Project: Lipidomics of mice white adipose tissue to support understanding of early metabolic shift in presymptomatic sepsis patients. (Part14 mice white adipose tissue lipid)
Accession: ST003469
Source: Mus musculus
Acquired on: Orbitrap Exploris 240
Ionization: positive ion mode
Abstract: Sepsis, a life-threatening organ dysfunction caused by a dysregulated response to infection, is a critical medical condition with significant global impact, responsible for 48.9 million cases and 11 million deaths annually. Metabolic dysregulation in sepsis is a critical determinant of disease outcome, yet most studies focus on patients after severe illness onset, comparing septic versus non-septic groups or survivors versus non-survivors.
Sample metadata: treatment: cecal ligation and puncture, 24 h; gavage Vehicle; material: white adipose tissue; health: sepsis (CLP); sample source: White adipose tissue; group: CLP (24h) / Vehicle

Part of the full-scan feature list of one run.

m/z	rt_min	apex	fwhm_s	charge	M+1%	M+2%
876.800	21.03	3.1e6	2	1	50	23
874.786	21.03	3.0e6	2	1	62	-
898.786	21.03	1.5e6	3	1	70	-
226.952	21.03	1.5e6	8	1	3	-
921.731	21.03	1.4e6	3	1	57	-
923.745	21.03	1.4e6	3	1	53	-
872.769	21.03	1.3e6	3	1	60	-
928.832	21.03	1.3e6	2	1	69	-
895.715	21.03	1.2e6	3	1	42	-
879.741	21.03	9.5e5	3	1	60	-
497.480	21.03	9.4e5	3	2	51	-
848.769	21.03	7.4e5	3	1	54	-
430.914	21.03	7.3e5	5	-	-	-
331.989	21.03	7.0e5	3	3	32	-
919.715	21.03	6.9e5	3	1	57	-
954.849	21.03	6.6e5	3	-	-	-
850.785	21.03	6.6e5	2	1	64	-
896.772	21.03	5.3e5	3	1	51	-
362.926	21.03	4.8e5	7	-	-	-
893.700	21.03	4.4e5	4	1	65	-
395.411	21.03	4.3e5	3	1	32	-
288.922	21.04	9.3e5	12	1	5	-
